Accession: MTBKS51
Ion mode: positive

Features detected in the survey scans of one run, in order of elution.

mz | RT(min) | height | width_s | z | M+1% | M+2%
147.968 | 17.93 | 1.0e2 | 14 | - | - | -
192.978 | 17.93 | 5.3e1 | 3 | - | - | -
127.965 | 17.93 | 3.7e1 | 6 | - | - | -
169.978 | 17.94 | 1.0e2 | 10 | - | - | -
254.859 | 17.94 | 9.3e1 | 8 | - | - | -
453.775 | 17.94 | 7.0e1 | 6 | - | - | -
247.943 | 17.94 | 6.2e1 | 10 | - | - | -
176.974 | 17.94 | 4.9e1 | 9 | - | - | -
299.885 | 17.94 | 1.6e2 | 9 | - | - | -
263.866 | 17.94 | 6.2e1 | 10 | - | - | -
494.797 | 17.94 | 4.9e1 | 7 | - | - | -
597.635 | 17.94 | 3.7e1 | 7 | - | - | -
301.887 | 17.95 | 5.3e1 | 5 | - | - | -
306.867 | 17.95 | 4.1e1 | 3 | - | - | -
371.782 | 17.95 | 3.8e1 | 7 | - | - | -
114.966 | 17.96 | 1.2e2 | 21 | - | - | -
102.013 | 17.96 | 5.9e1 | 16 | - | - | -
453.782 | 17.96 | 5.8e1 | 8 | - | - | -
408.784 | 17.97 | 1.3e2 | 10 | - | - | -
138.995 | 17.97 | 4.6e1 | 10 | - | - | -
129.958 | 17.97 | 4.1e1 | 11 | - | - | -
131.972 | 17.97 | 3.9e1 | 14 | - | - | -
275.883 | 17.98 | 9.5e1 | 13 | - | - | -
159.968 | 17.99 | 1.5e2 | 21 | - | - | -
271.880 | 17.99 | 5.8e1 | 4 | - | - | -
200.998 | 17.99 | 4.4e1 | 7 | - | - | -
480.713 | 18.00 | 6.3e1 | 11 | - | - | -
276.894 | 18.00 | 6.1e1 | 9 | - | - | -
145.931 | 18.00 | 4.8e1 | 13 | - | - | -
244.865 | 18.00 | 4.1e1 | 10 | - | - | -
180.985 | 18.00 | 3.7e1 | 4 | - | - | -
142.962 | 18.01 | 1.3e2 | 26 | - | - | -
408.781 | 18.01 | 1.2e2 | 9 | - | - | -
300.895 | 18.01 | 7.3e1 | 5 | - | - | -
288.886 | 18.03 | 5.2e1 | 7 | - | - | -
509.712 | 18.03 | 3.8e1 | 9 | - | - | -
318.792 | 18.04 | 6.5e1 | 6 | - | - | -
453.777 | 18.04 | 5.3e1 | 4 | - | - | -
140.958 | 18.04 | 4.5e1 | 7 | - | - | -
143.960 | 18.05 | 7.3e1 | 33 | - | - | -
156.968 | 18.05 | 5.4e1 | 10 | - | - | -
299.886 | 18.07 | 7.5e1 | 3 | - | - | -
285.886 | 18.08 | 3.8e1 | 8 | - | - | -
318.788 | 18.09 | 5.7e1 | 9 | - | - | -
111.971 | 18.10 | 1.4e2 | 11 | - | - | -
115.967 | 18.10 | 6.8e1 | 8 | - | - | -
159.965 | 18.20 | 7.9e1 | 4 | - | - | -
408.784 | 18.21 | 5.1e1 | 12 | - | - | -
182.979 | 18.22 | 1.0e2 | 10 | - | - | -
115.969 | 18.23 | 5.1e1 | 8 | - | - | -
115.965 | 18.24 | 4.1e1 | 10 | - | - | -
258.881 | 18.26 | 1.0e2 | 7 | - | - | -
287.885 | 18.26 | 6.5e1 | 7 | - | - | -
258.884 | 18.32 | 9.7e1 | 4 | - | - | -
145.929 | 18.32 | 5.0e1 | 7 | - | - | -
182.975 | 18.41 | 6.0e1 | 8 | - | - | -
258.884 | 18.42 | 7.0e1 | 5 | - | - | -
145.930 | 18.46 | 4.3e1 | 7 | - | - | -
143.961 | 18.53 | 4.4e1 | 5 | - | - | -
186.959 | 18.56 | 3.9e1 | 8 | - | - | -
186.954 | 18.59 | 4.5e1 | 7 | - | - | -
258.887 | 18.61 | 4.5e1 | 4 | - | - | -
139.965 | 18.70 | 4.1e1 | 10 | - | - | -
246.865 | 18.72 | 3.8e1 | 4 | - | - | -
143.959 | 18.74 | 5.6e1 | 39 | - | - | -
146.937 | 18.76 | 5.1e1 | 52 | - | - | -
145.931 | 18.81 | 5.9e1 | 12 | - | - | -
107.951 | 18.82 | 3.9e1 | 11 | - | - | -
117.935 | 18.87 | 5.6e1 | 24 | - | - | -
135.945 | 18.94 | 6.3e1 | 36 | - | - | -
145.934 | 18.95 | 5.7e1 | 6 | - | - | -
145.933 | 19.07 | 4.5e1 | 6 | - | - | -
130.967 | 19.09 | 3.7e1 | 7 | - | - | -
145.929 | 19.13 | 5.7e1 | 8 | - | - | -
130.965 | 19.13 | 4.6e1 | 8 | - | - | -
143.958 | 19.29 | 4.6e1 | 24 | - | - | -
145.930 | 19.30 | 5.0e1 | 14 | - | - | -
128.947 | 19.30 | 5.0e1 | 5 | - | - | -
149.953 | 19.31 | 4.3e1 | 9 | - | - | -
